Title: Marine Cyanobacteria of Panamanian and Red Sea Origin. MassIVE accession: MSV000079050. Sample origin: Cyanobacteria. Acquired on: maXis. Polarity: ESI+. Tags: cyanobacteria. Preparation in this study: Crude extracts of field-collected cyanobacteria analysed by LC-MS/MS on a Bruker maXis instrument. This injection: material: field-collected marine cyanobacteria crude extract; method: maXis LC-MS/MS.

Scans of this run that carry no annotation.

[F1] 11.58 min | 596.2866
(97.011, 10), (133.102, 10), (134.097, 88), (135.103, 16), (141.060, 10), (171.115, 13), (184.045, 9), (188.052, 40), (219.095, 100), (220.097, 12), (372.238, 24), (374.240, 10), (401.160, 11), (408.231, 11), (469.739, 12), (530.265, 10), (544.261, 10), (576.805, 11), (579.785, 10), (581.264, 10), (594.259, 10), (596.288, 27)

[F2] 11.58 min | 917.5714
(134.094, 10), (188.051, 12), (359.228, 8), (477.259, 9), (481.251, 7), (508.267, 7), (552.273, 16), (560.248, 8), (565.240, 12), (577.293, 10), (579.257, 16), (580.256, 16), (581.253, 7), (582.266, 7), (607.248, 14), (637.302, 16), (639.276, 50), (640.274, 10), (746.649, 9), (789.977, 8), (915.599, 14), (917.580, 100)

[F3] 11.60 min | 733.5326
(117.072, 10), (135.117, 8), (152.048, 9), (169.169, 18), (170.170, 8), (179.070, 10), (181.091, 10), (184.073, 10), (188.050, 11), (199.151, 11), (206.070, 9), (219.093, 12), (235.226, 12), (272.143, 9), (356.203, 12), (358.221, 12), (360.216, 8), (390.247, 22), (441.351, 10), (730.261, 9), (731.507, 14), (733.536, 100)

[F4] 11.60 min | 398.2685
(126.036, 19), (134.096, 100), (139.046, 28), (145.102, 20), (152.050, 12), (156.010, 21), (164.049, 12), (178.068, 27), (178.100, 12), (179.075, 21), (188.053, 99), (189.052, 22), (193.092, 19), (219.096, 62), (220.100, 15), (232.110, 12), (234.132, 13), (308.240, 26), (352.230, 99), (353.231, 30), (363.690, 13), (398.273, 46)

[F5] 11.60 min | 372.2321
(97.010, 39), (109.102, 79), (119.073, 34), (128.058, 45), (129.073, 49), (131.085, 35), (139.059, 40), (140.054, 69), (142.074, 33), (152.057, 80), (166.067, 70), (180.087, 92), (192.087, 64), (314.186, 48), (330.214, 38), (340.217, 59), (342.222, 63), (357.227, 67), (358.233, 100), (359.230, 67), (370.268, 50), (372.234, 46)

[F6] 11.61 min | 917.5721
(135.098, 14), (140.053, 14), (188.053, 14), (480.247, 13), (503.251, 18), (552.271, 23), (561.373, 14), (565.246, 39), (566.250, 14), (579.256, 19), (580.267, 29), (581.246, 12), (591.253, 17), (607.249, 19), (608.272, 15), (623.238, 20), (637.293, 17), (639.278, 26), (640.276, 19), (643.245, 12), (915.592, 30), (917.579, 100)

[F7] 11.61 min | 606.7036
(112.020, 7), (131.084, 8), (134.097, 30), (140.051, 8), (181.096, 8), (188.053, 100), (189.057, 7), (190.059, 8), (203.089, 8), (219.093, 33), (258.150, 13), (276.162, 9), (336.181, 7), (390.243, 8), (449.254, 9), (476.247, 7), (572.219, 8), (588.277, 8), (588.774, 8), (589.721, 8), (603.468, 9), (606.703, 22)

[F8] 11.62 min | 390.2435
(119.071, 13), (125.061, 13), (132.078, 10), (134.096, 100), (135.100, 13), (140.079, 10), (149.022, 40), (150.025, 15), (154.067, 10), (165.066, 10), (173.034, 16), (178.070, 10), (179.074, 23), (188.053, 55), (189.055, 28), (193.105, 10), (219.094, 49), (220.115, 12), (250.116, 14), (274.163, 10), (373.230, 10), (390.243, 56)

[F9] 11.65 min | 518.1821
(105.069, 6), (134.096, 100), (135.099, 10), (188.052, 56), (189.057, 15), (219.094, 76), (220.096, 15), (232.131, 5), (245.074, 7), (245.110, 6), (246.130, 7), (250.109, 6), (259.113, 10), (268.124, 6), (313.148, 6), (338.136, 6), (343.658, 6), (350.165, 6), (409.141, 11), (410.144, 15), (515.357, 5), (518.187, 19)

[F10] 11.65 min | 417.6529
(134.097, 77), (139.073, 10), (140.051, 9), (152.054, 10), (154.070, 6), (175.111, 6), (177.092, 7), (188.053, 77), (189.056, 7), (190.043, 6), (194.101, 6), (204.096, 6), (219.095, 100), (220.097, 15), (221.090, 6), (273.093, 6), (292.125, 7), (309.119, 6), (344.208, 7), (415.190, 6), (415.312, 6), (417.652, 23)

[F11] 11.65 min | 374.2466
(110.097, 4), (111.114, 6), (131.084, 8), (153.059, 5), (155.085, 10), (161.126, 5), (163.064, 6), (166.068, 7), (180.086, 11), (188.055, 9), (231.111, 6), (232.123, 6), (286.156, 7), (300.180, 4), (340.205, 7), (342.225, 15), (343.222, 5), (358.237, 10), (359.206, 6), (372.234, 8), (372.305, 6), (374.251, 100)

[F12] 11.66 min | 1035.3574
(133.099, 10), (134.095, 10), (188.050, 13), (219.096, 18), (536.230, 11), (592.274, 11), (595.255, 26), (596.261, 12), (597.267, 12), (729.251, 14), (730.280, 11), (731.259, 25), (781.303, 13), (782.299, 14), (783.305, 11), (817.278, 33), (818.282, 19), (819.273, 32), (820.269, 22), (871.571, 12), (999.372, 14), (1035.358, 100)

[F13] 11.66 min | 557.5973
(105.068, 35), (109.100, 37), (125.131, 57), (129.074, 26), (134.096, 57), (135.096, 40), (140.050, 25), (143.062, 34), (184.217, 28), (188.050, 100), (191.805, 26), (219.095, 52), (237.070, 29), (241.077, 27), (291.299, 37), (331.191, 33), (332.203, 33), (503.350, 29), (515.198, 26), (541.319, 54), (555.386, 75), (557.601, 76)

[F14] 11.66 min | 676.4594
(134.093, 51), (188.053, 49), (197.129, 40), (208.081, 42), (221.080, 37), (236.071, 36), (250.090, 38), (282.126, 46), (336.183, 43), (337.173, 44), (354.188, 48), (372.196, 60), (372.233, 38), (390.249, 44), (404.227, 84), (407.249, 37), (420.216, 42), (422.232, 100), (617.397, 58), (659.816, 36), (673.461, 50), (674.460, 50)

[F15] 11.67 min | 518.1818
(119.069, 6), (134.096, 100), (135.099, 11), (173.029, 5), (187.051, 5), (188.053, 62), (190.049, 4), (219.095, 57), (220.099, 8), (239.111, 5), (245.117, 6), (251.116, 4), (259.116, 16), (266.121, 4), (267.122, 4), (268.118, 5), (350.162, 5), (409.140, 16), (410.141, 8), (515.356, 4), (515.407, 6), (518.184, 13)

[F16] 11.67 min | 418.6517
(112.023, 10), (118.064, 10), (134.096, 100), (135.082, 10), (135.098, 15), (140.053, 21), (152.051, 9), (157.103, 12), (166.070, 10), (170.105, 10), (188.053, 68), (189.053, 25), (219.094, 89), (220.097, 16), (258.117, 9), (272.145, 10), (275.129, 9), (292.098, 10), (310.111, 10), (400.171, 11), (416.654, 9), (418.651, 30)

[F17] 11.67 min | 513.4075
(116.112, 3), (134.097, 7), (135.106, 3), (152.054, 5), (188.054, 18), (190.050, 3), (194.068, 4), (200.132, 4), (202.099, 3), (219.094, 8), (220.092, 4), (253.150, 3), (281.145, 3), (288.176, 3), (390.272, 3), (409.147, 6), (467.761, 4), (503.497, 3), (505.226, 3), (511.358, 23), (511.509, 4), (513.411, 100)

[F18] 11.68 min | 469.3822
(105.073, 4), (112.019, 5), (134.093, 11), (188.053, 11), (189.054, 4), (202.191, 5), (203.153, 5), (219.092, 8), (232.126, 3), (240.118, 4), (261.164, 3), (274.176, 4), (276.129, 4), (290.093, 4), (381.303, 4), (413.275, 3), (425.215, 3), (432.124, 3), (433.436, 4), (459.812, 7), (467.332, 6), (469.386, 100)

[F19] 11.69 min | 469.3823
(105.070, 6), (134.096, 11), (140.048, 3), (154.064, 3), (154.089, 3), (173.024, 5), (188.053, 9), (189.058, 2), (203.158, 4), (216.078, 3), (219.095, 5), (231.115, 3), (272.142, 2), (337.153, 4), (359.125, 3), (359.659, 3), (373.246, 3), (466.303, 2), (466.538, 2), (467.326, 3), (469.386, 100)

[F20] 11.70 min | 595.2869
(107.084, 14), (113.040, 14), (119.086, 13), (134.095, 88), (135.098, 16), (188.052, 100), (189.056, 18), (190.048, 13), (219.096, 99), (254.126, 16), (288.182, 15), (296.124, 13), (334.236, 13), (374.254, 13), (476.250, 16), (577.292, 22), (579.812, 24), (581.268, 14), (592.390, 17), (592.450, 25), (593.273, 33), (595.290, 39)

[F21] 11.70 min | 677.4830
(139.073, 37), (168.046, 40), (180.085, 41), (188.053, 72), (194.061, 68), (219.093, 38), (232.077, 64), (236.072, 54), (268.101, 38), (279.084, 86), (306.242, 46), (370.180, 35), (372.201, 50), (373.207, 35), (390.247, 41), (404.225, 100), (420.229, 36), (422.239, 100), (617.401, 41), (618.401, 41), (674.459, 52), (675.476, 78)

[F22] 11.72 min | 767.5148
(105.068, 8), (117.068, 5), (119.084, 6), (133.101, 6), (137.043, 3), (143.086, 4), (145.101, 5), (149.040, 3), (161.130, 4), (165.074, 4), (188.053, 4), (203.155, 43), (204.159, 9), (227.178, 3), (259.152, 6), (269.199, 10), (363.281, 4), (475.334, 6), (764.631, 4), (765.487, 6), (765.549, 25), (767.521, 100)

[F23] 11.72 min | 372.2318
(97.113, 38), (99.022, 34), (111.118, 71), (134.095, 40), (139.152, 34), (140.049, 40), (145.103, 51), (166.071, 45), (173.129, 32), (180.084, 100), (195.139, 32), (199.109, 36), (205.103, 40), (286.116, 32), (323.200, 47), (340.206, 80), (342.223, 46), (344.659, 33), (356.234, 36), (357.227, 56), (358.239, 34), (372.236, 87)

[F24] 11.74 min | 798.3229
(134.096, 40), (178.067, 27), (192.083, 13), (218.098, 13), (219.096, 19), (338.191, 13), (350.194, 13), (378.127, 21), (434.267, 37), (476.264, 28), (508.288, 23), (509.292, 20), (512.237, 30), (514.237, 13), (544.263, 44), (545.267, 17), (546.265, 19), (762.351, 96), (763.354, 57), (764.352, 54), (765.356, 22), (798.328, 100)

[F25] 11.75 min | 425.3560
(99.044, 3), (105.066, 2), (112.019, 2), (134.098, 4), (135.118, 4), (143.084, 3), (147.119, 4), (175.107, 3), (179.075, 3), (181.088, 2), (185.132, 2), (188.053, 6), (194.062, 3), (194.097, 3), (219.092, 4), (225.164, 2), (296.132, 2), (339.077, 3), (388.226, 7), (398.202, 3), (423.320, 4), (425.359, 100)

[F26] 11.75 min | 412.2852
(105.070, 8), (112.021, 13), (123.118, 7), (134.095, 21), (140.015, 12), (140.052, 6), (143.065, 7), (152.057, 7), (166.065, 6), (180.047, 6), (188.053, 25), (219.097, 19), (224.114, 8), (241.250, 7), (250.129, 6), (264.134, 6), (302.197, 11), (320.201, 35), (321.206, 8), (366.247, 39), (367.247, 16), (412.288, 100)

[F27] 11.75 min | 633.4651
(119.079, 5), (133.104, 6), (140.054, 6), (143.084, 6), (155.069, 7), (157.105, 7), (180.084, 6), (188.050, 15), (195.114, 5), (219.096, 17), (372.236, 11), (376.230, 7), (386.206, 5), (390.246, 9), (391.248, 9), (392.242, 7), (533.261, 7), (562.285, 7), (630.239, 5), (630.451, 8), (631.443, 8), (633.468, 100)

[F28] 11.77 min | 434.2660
(97.011, 8), (99.012, 9), (119.083, 6), (134.103, 14), (141.064, 7), (151.045, 5), (152.051, 12), (166.065, 8), (177.127, 8), (180.083, 8), (188.049, 7), (189.051, 6), (190.058, 8), (219.089, 8), (362.757, 9), (403.763, 6), (405.125, 8), (412.750, 7), (431.368, 21), (434.268, 100)

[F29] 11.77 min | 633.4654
(133.102, 5), (134.096, 7), (142.058, 4), (155.063, 4), (156.018, 5), (188.054, 7), (219.098, 8), (230.117, 5), (271.119, 5), (359.229, 7), (372.236, 8), (373.235, 4), (376.231, 5), (388.231, 4), (390.247, 5), (391.246, 8), (461.238, 5), (561.286, 13), (562.283, 7), (630.448, 4), (631.231, 4), (633.467, 100)

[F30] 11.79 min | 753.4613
(388.229, 100), (389.232, 20), (390.230, 7), (578.510, 4)

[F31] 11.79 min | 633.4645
(93.070, 4), (134.097, 8), (140.053, 3), (145.061, 3), (173.027, 3), (178.068, 3), (188.050, 5), (200.097, 4), (219.095, 4), (344.207, 3), (372.237, 5), (390.251, 7), (391.244, 3), (460.224, 3), (461.232, 4), (517.227, 3), (561.290, 7), (562.289, 4), (563.303, 5), (614.465, 3), (631.448, 5), (633.470, 100)

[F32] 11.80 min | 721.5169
(120.089, 5), (134.097, 10), (169.171, 4), (181.090, 5), (188.050, 8), (191.040, 5), (193.086, 5), (219.095, 12), (258.244, 6), (262.233, 4), (359.341, 5), (380.252, 5), (390.246, 7), (542.517, 7), (543.513, 6), (549.494, 7), (708.590, 5), (717.562, 6), (718.546, 6), (719.520, 7), (719.561, 7), (721.521, 100)

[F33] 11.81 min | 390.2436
(91.053, 3), (105.070, 6), (131.087, 6), (134.095, 18), (135.100, 3), (140.051, 6), (149.025, 8), (152.055, 5), (159.113, 3), (166.068, 6), (171.117, 3), (173.032, 7), (188.053, 24), (189.055, 3), (190.049, 3), (208.118, 3), (219.092, 4), (258.131, 3), (372.234, 8), (373.238, 3), (388.228, 100), (388.356, 7)

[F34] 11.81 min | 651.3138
(134.095, 5), (188.052, 5), (219.094, 6), (302.187, 4), (392.244, 4), (393.249, 5), (450.244, 5), (463.212, 9), (477.230, 9), (478.236, 6), (550.248, 4), (550.286, 4), (561.288, 8), (564.268, 7), (577.266, 4), (578.286, 40), (579.291, 16), (580.288, 6), (607.329, 3), (633.313, 4), (649.447, 3), (651.318, 100)

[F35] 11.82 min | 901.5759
(78.930, 8), (112.024, 9), (134.098, 11), (219.092, 10), (409.186, 8), (531.236, 18), (534.244, 9), (559.235, 23), (560.239, 15), (563.261, 34), (564.271, 11), (565.258, 8), (590.258, 9), (591.256, 65), (592.264, 42), (593.260, 12), (622.274, 8), (623.287, 34), (624.295, 21), (625.270, 22), (869.561, 8), (901.580, 100)

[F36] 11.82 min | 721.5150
(119.071, 5), (133.083, 4), (134.098, 10), (138.034, 5), (166.063, 5), (188.052, 10), (194.110, 4), (219.096, 12), (226.085, 4), (247.102, 5), (320.162, 4), (390.245, 7), (427.273, 8), (436.226, 5), (467.339, 5), (524.490, 5), (542.510, 7), (574.720, 4), (640.259, 6), (718.553, 9), (719.487, 10), (721.522, 100)

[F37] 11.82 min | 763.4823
(105.068, 22), (161.132, 19), (178.066, 29), (188.054, 25), (203.154, 76), (216.083, 19), (218.101, 33), (219.094, 21), (272.141, 17), (340.209, 38), (341.216, 17), (370.220, 75), (371.226, 33), (372.236, 100), (373.235, 36), (374.238, 18), (759.582, 22), (760.578, 28), (761.471, 16), (761.490, 32), (761.564, 18), (763.490, 99)

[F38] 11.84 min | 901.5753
(134.096, 13), (219.094, 15), (255.116, 9), (329.175, 9), (518.232, 10), (531.238, 28), (532.262, 15), (559.239, 12), (563.268, 37), (564.271, 11), (565.224, 9), (581.275, 26), (582.281, 11), (590.247, 15), (591.261, 86), (592.262, 37), (622.290, 18), (623.288, 44), (624.282, 22), (898.615, 11), (899.241, 10), (901.583, 100)

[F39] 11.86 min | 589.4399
(134.097, 17), (140.053, 7), (156.077, 5), (166.070, 3), (186.087, 4), (188.055, 17), (195.065, 4), (213.074, 9), (215.088, 3), (219.094, 13), (220.098, 4), (333.163, 3), (463.305, 4), (479.258, 4), (481.274, 3), (503.246, 4), (569.307, 3), (569.809, 4), (570.300, 5), (571.812, 3), (587.294, 5), (589.445, 100)

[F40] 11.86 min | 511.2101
(113.030, 8), (134.095, 100), (135.099, 24), (136.097, 8), (140.058, 8), (188.054, 54), (190.048, 9), (217.122, 18), (219.094, 78), (220.093, 21), (238.133, 17), (247.127, 17), (261.147, 14), (327.154, 9), (352.194, 15), (402.172, 24), (402.670, 10), (404.162, 10), (418.268, 9), (463.246, 10), (509.361, 10), (511.213, 10)

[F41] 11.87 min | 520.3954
(134.095, 28), (135.104, 9), (146.098, 10), (149.097, 11), (188.055, 30), (191.102, 16), (208.132, 13), (217.100, 9), (219.096, 22), (220.085, 10), (250.143, 22), (278.140, 15), (279.141, 9), (296.148, 17), (297.155, 11), (316.139, 9), (437.225, 9), (466.833, 9), (517.360, 10), (517.534, 10), (518.353, 10), (520.402, 100)

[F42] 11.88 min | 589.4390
(110.060, 3), (119.071, 3), (134.097, 18), (140.052, 3), (149.058, 3), (156.078, 5), (186.088, 4), (188.053, 11), (189.058, 3), (211.059, 4), (213.077, 7), (215.087, 3), (219.093, 9), (360.243, 3), (463.301, 3), (479.253, 3), (481.272, 4), (569.813, 4), (570.309, 4), (587.417, 4), (587.800, 3), (589.444, 100)

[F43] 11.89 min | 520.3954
(134.095, 9), (149.092, 12), (181.120, 9), (188.054, 8), (191.107, 14), (209.114, 8), (219.093, 12), (232.130, 10), (250.145, 27), (251.150, 6), (278.140, 13), (296.152, 6), (350.224, 6), (397.301, 8), (408.275, 7), (409.272, 7), (411.144, 6), (416.147, 6), (517.820, 6), (518.387, 9), (518.778, 6), (520.399, 100)

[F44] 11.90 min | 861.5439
(134.098, 18), (219.095, 18), (399.669, 29), (400.665, 15), (415.174, 92), (416.178, 28), (471.236, 88), (472.240, 30), (527.299, 100), (528.304, 40), (563.225, 18), (619.288, 14), (637.302, 30), (675.358, 27), (676.367, 15), (693.363, 59), (694.365, 19), (731.414, 23), (732.420, 16), (749.428, 45), (750.426, 35), (861.549, 20)

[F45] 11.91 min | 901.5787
(134.101, 4), (203.143, 5), (219.093, 4), (219.174, 100), (220.177, 14), (221.177, 4), (531.239, 16), (532.242, 6), (559.229, 12), (561.240, 4), (563.267, 12), (564.269, 6), (581.267, 6), (591.258, 36), (592.264, 16), (593.263, 7), (622.282, 11), (623.283, 15), (624.289, 12), (625.276, 6), (681.431, 5), (899.604, 64)

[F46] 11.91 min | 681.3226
(134.094, 9), (188.054, 13), (219.096, 10), (372.236, 9), (374.209, 7), (465.235, 14), (466.237, 8), (480.255, 12), (492.209, 6), (503.241, 14), (504.249, 9), (549.281, 20), (550.293, 8), (575.262, 10), (593.271, 54), (594.280, 34), (595.277, 11), (649.299, 7), (677.493, 22), (678.495, 35), (679.503, 13), (681.329, 100)

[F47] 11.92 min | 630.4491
(131.086, 6), (134.095, 10), (143.062, 7), (145.100, 7), (164.071, 7), (187.146, 6), (219.092, 12), (344.204, 11), (358.218, 8), (372.235, 16), (374.243, 7), (376.229, 100), (377.232, 21), (378.229, 6), (390.247, 32), (391.251, 10), (392.241, 7), (615.475, 9), (627.508, 7), (628.444, 6), (628.487, 9), (630.453, 26)

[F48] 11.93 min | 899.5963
(134.096, 8), (188.051, 9), (219.094, 11), (219.174, 89), (220.179, 16), (221.182, 9), (439.651, 8), (531.234, 29), (532.240, 10), (559.236, 13), (563.261, 17), (564.270, 14), (565.265, 8), (581.273, 12), (591.259, 92), (592.260, 38), (605.232, 9), (622.282, 17), (623.284, 21), (624.284, 16), (625.283, 8), (899.606, 100)

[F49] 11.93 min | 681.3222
(97.009, 12), (134.096, 21), (135.115, 11), (140.054, 11), (207.134, 10), (373.245, 16), (466.236, 11), (480.254, 14), (481.250, 11), (494.339, 10), (503.240, 18), (549.284, 35), (550.281, 13), (575.261, 10), (576.268, 14), (593.277, 87), (594.280, 26), (677.496, 35), (678.501, 29), (679.444, 11), (679.499, 11), (681.329, 100)

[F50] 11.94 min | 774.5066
(134.098, 8), (188.049, 9), (259.097, 11), (270.145, 9), (277.104, 18), (286.143, 9), (295.118, 8), (314.142, 7), (334.167, 11), (340.218, 7), (370.182, 8), (602.362, 11), (654.518, 11), (662.392, 8), (705.313, 9), (712.490, 14), (714.491, 12), (715.498, 10), (758.587, 8), (771.508, 9), (772.500, 29), (774.511, 100)

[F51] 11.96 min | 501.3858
(48.060, 8), (134.094, 14), (169.045, 8), (180.085, 12), (185.141, 8), (188.056, 36), (219.096, 10), (224.053, 8), (224.090, 8), (331.192, 7), (374.714, 8), (388.243, 8), (390.257, 7), (390.653, 9), (391.242, 8), (407.221, 8), (463.260, 9), (498.498, 12), (499.360, 10), (499.502, 6), (501.390, 100)

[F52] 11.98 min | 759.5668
(134.094, 17), (139.099, 11), (153.054, 12), (178.065, 18), (184.076, 15), (219.095, 11), (259.143, 8), (270.126, 10), (281.183, 10), (299.199, 11), (338.193, 17), (340.210, 11), (370.219, 53), (371.223, 10), (372.233, 34), (444.224, 8), (509.001, 9), (647.447, 21), (723.367, 8), (755.552, 9), (757.349, 9), (759.572, 100)

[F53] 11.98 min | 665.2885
(134.096, 16), (141.057, 7), (173.032, 9), (188.052, 100), (189.055, 17), (219.096, 17), (221.091, 6), (222.095, 7), (269.101, 12), (308.151, 9), (325.168, 6), (356.182, 6), (388.231, 15), (390.240, 14), (406.242, 7), (429.079, 9), (646.332, 8), (661.499, 11), (662.471, 18), (663.402, 7), (663.479, 18), (665.291, 34)

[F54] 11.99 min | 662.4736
(97.011, 11), (105.070, 15), (134.095, 28), (147.116, 12), (159.120, 14), (166.069, 12), (178.068, 13), (188.053, 100), (189.056, 20), (222.090, 18), (356.204, 33), (357.206, 18), (372.229, 11), (388.231, 72), (389.235, 17), (391.247, 17), (406.237, 24), (657.285, 12), (659.430, 16), (659.475, 13), (660.472, 29), (662.475, 78)

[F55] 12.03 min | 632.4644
(97.013, 13), (134.095, 29), (149.094, 11), (152.049, 11), (171.120, 13), (188.054, 51), (219.095, 16), (259.145, 12), (297.072, 14), (358.214, 13), (372.236, 47), (376.236, 38), (377.227, 15), (378.222, 14), (390.245, 100), (391.249, 33), (392.240, 25), (611.776, 17), (629.467, 24), (630.450, 21), (630.503, 14), (632.467, 56)

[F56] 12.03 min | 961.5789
(188.051, 15), (190.061, 9), (219.094, 12), (255.107, 9), (264.169, 13), (313.272, 11), (576.299, 13), (605.403, 11), (659.365, 11), (660.358, 18), (669.168, 38), (670.180, 25), (671.169, 23), (681.308, 9), (686.177, 13), (687.175, 19), (688.176, 14), (689.186, 21), (958.495, 8), (958.586, 13), (959.592, 28), (961.580, 100)

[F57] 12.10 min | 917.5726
(188.053, 17), (253.087, 11), (436.227, 10), (521.247, 12), (552.272, 16), (565.241, 31), (566.247, 29), (577.280, 13), (579.258, 82), (580.264, 39), (581.275, 18), (591.259, 32), (607.259, 10), (609.258, 11), (621.263, 11), (637.305, 26), (638.291, 11), (639.280, 56), (640.280, 15), (914.617, 14), (915.600, 22), (917.583, 100)

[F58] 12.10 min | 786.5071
(105.069, 6), (112.018, 8), (134.094, 8), (184.077, 5), (219.094, 11), (233.203, 5), (318.182, 8), (346.164, 5), (372.190, 6), (391.257, 5), (494.270, 6), (531.254, 5), (532.246, 8), (566.214, 6), (726.481, 6), (782.348, 8), (783.544, 5), (783.629, 5), (784.320, 7), (784.417, 9), (784.482, 5), (786.511, 100)

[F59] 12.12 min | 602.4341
(134.096, 22), (151.072, 10), (161.061, 8), (179.070, 19), (188.052, 19), (189.059, 9), (207.064, 28), (219.094, 22), (225.076, 51), (372.234, 11), (374.254, 7), (411.272, 8), (433.252, 20), (488.299, 8), (490.310, 16), (493.272, 14), (545.377, 10), (585.289, 11), (586.290, 9), (587.773, 9), (600.424, 33), (602.437, 100)

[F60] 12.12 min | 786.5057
(134.096, 4), (184.074, 7), (188.052, 5), (219.094, 10), (282.150, 6), (300.159, 8), (318.170, 8), (319.165, 6), (328.153, 11), (346.165, 25), (364.176, 6), (372.234, 9), (614.368, 7), (615.352, 4), (667.464, 6), (671.443, 4), (726.487, 11), (727.495, 7), (727.517, 5), (728.521, 4), (784.301, 6), (786.511, 100)

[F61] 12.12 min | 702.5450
(122.095, 10), (134.096, 30), (188.052, 53), (197.035, 9), (219.092, 17), (242.250, 25), (257.131, 11), (266.284, 18), (284.295, 32), (302.306, 10), (311.304, 10), (372.240, 12), (490.501, 10), (508.509, 49), (509.512, 23), (519.480, 9), (526.517, 100), (527.527, 16), (688.829, 11), (700.474, 12), (700.637, 21), (702.550, 30)

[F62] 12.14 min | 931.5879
(503.241, 17), (504.249, 7), (521.253, 10), (535.267, 4), (548.239, 6), (565.243, 37), (566.254, 12), (567.272, 5), (588.292, 5), (593.274, 29), (594.283, 12), (606.248, 9), (607.260, 24), (608.258, 10), (653.294, 18), (654.297, 14), (799.555, 11), (800.562, 7), (843.541, 4), (885.559, 15), (886.554, 10), (931.597, 100)

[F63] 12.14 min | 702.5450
(134.097, 21), (188.052, 29), (219.097, 12), (220.096, 8), (242.248, 10), (266.285, 16), (284.295, 48), (285.300, 14), (320.150, 8), (372.223, 11), (420.234, 8), (508.508, 58), (509.508, 26), (526.518, 100), (527.522, 40), (528.326, 12), (682.901, 9), (684.533, 17), (698.608, 11), (699.633, 12), (700.476, 44), (702.548, 54)
